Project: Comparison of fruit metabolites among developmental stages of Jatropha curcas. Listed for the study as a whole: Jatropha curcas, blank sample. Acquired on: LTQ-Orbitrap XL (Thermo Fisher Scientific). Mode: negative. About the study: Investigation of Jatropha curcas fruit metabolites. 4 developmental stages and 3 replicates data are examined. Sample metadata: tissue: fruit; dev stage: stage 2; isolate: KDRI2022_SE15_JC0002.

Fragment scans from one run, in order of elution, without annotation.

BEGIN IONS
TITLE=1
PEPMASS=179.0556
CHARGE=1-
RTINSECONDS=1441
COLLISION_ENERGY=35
59.0076 2
71.0567 4
87.0867 11
88.9473 37
101.0851 9
113.1060 5
117.0176 6
118.9624 27
125.0547 2
131.0717 10
135.0180 5
143.0585 49
148.9298 6
159.0689 7
161.0328 100
END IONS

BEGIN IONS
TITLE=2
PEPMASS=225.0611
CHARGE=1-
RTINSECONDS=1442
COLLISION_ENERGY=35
178.9804 100
END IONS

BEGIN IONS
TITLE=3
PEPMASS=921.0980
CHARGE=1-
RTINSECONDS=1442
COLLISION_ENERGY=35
884.9803 2
902.7922 100
END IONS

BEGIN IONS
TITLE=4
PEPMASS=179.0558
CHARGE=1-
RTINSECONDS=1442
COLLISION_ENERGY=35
71.0715 4
87.1239 13
89.0483 40
99.0527 2
101.0342 9
113.0901 8
117.0053 3
119.0427 23
131.0294 17
135.0632 8
141.0228 5
143.0979 41
148.9682 5
158.9749 8
161.1034 100
END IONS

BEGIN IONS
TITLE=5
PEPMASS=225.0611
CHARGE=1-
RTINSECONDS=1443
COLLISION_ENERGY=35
178.9491 100
207.0856 2
END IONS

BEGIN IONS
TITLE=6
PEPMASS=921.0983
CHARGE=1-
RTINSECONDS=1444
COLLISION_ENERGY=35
902.7717 100
END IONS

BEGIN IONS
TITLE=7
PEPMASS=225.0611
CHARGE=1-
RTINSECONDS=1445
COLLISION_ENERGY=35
178.9690 100
END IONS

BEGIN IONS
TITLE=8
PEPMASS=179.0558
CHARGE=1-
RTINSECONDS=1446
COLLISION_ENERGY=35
70.9215 5
87.0017 8
88.9764 35
101.1070 7
106.8736 4
113.0561 7
117.0035 6
119.0130 15
125.0661 2
131.0398 11
135.0371 5
141.1114 7
143.0768 36
148.9778 4
158.9741 5
160.9635 100
END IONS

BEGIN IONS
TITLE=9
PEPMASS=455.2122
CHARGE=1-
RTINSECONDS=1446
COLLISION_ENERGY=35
409.1786 100
END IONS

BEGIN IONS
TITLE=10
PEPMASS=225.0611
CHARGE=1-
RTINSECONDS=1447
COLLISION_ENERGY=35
178.9828 100
END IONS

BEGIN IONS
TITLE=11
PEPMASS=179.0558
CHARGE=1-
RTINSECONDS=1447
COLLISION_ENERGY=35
87.1071 5
89.0407 35
101.1115 6
106.8468 7
113.0323 8
117.0526 6
119.0045 19
130.9331 6
135.0654 4
141.1774 4
143.1241 40
149.1311 8
158.8997 12
161.0707 100
END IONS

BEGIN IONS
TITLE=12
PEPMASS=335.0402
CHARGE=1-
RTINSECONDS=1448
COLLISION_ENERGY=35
183.0079 100
END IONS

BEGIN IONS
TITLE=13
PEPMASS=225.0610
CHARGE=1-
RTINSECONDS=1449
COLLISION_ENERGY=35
179.0803 100
END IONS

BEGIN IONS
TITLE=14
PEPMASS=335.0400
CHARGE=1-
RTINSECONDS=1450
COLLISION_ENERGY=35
182.9938 100
END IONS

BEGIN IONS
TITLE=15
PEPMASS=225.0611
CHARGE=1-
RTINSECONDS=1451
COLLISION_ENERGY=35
179.0621 100
END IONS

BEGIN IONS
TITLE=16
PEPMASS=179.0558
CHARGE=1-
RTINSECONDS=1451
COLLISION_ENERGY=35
71.0630 3
87.0889 9
88.9729 38
99.1055 2
101.0241 5
112.9465 11
117.0927 8
119.0092 33
130.9585 9
134.9845 7
143.0686 39
148.9011 8
159.0388 10
160.9789 100
END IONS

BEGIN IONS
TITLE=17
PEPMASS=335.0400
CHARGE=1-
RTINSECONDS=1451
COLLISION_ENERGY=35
183.0000 100
END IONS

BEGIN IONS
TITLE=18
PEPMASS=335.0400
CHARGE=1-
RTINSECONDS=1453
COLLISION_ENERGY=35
183.0460 100
END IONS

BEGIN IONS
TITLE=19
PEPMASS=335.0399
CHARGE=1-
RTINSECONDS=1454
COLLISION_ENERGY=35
183.0032 100
END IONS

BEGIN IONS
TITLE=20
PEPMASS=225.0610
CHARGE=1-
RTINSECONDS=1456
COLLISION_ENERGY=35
179.0763 100
END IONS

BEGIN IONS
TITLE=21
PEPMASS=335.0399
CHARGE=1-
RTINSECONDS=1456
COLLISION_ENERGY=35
183.0215 100
END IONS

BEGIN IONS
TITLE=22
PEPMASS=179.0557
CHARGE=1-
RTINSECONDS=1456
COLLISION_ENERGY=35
70.9855 5
87.0099 10
88.9933 40
100.9846 6
113.0989 11
116.9956 7
119.0522 28
125.1159 6
130.9213 13
135.0733 7
143.1098 49
149.0741 7
159.0929 11
161.0775 100
END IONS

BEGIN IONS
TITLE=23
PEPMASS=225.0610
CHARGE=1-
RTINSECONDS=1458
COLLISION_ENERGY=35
178.9594 100
END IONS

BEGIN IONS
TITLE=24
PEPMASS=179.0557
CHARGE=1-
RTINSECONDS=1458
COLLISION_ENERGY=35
70.9476 4
87.0323 9
89.0345 33
98.9858 2
101.0905 3
113.0702 10
117.0666 6
119.0011 24
125.0890 3
130.9274 19
135.0583 5
140.9761 3
143.0433 37
149.0078 10
158.9445 6
160.9944 100
END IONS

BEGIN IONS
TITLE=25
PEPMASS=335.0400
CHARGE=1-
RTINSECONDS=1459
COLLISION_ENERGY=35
183.0184 100
END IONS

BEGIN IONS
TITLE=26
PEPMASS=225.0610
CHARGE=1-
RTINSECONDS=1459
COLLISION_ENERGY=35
178.9627 100
END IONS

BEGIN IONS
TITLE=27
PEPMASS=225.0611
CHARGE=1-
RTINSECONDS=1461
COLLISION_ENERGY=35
178.4688 8
179.1312 100
207.1254 2
END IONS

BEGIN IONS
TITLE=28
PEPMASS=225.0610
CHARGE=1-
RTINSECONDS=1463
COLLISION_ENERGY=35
178.9903 100
END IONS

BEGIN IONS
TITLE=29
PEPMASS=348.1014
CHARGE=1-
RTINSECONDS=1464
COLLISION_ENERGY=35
207.0808 100
304.0555 80
END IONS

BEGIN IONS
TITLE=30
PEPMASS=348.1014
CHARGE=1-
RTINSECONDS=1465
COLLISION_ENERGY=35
207.0732 100
304.0462 87
END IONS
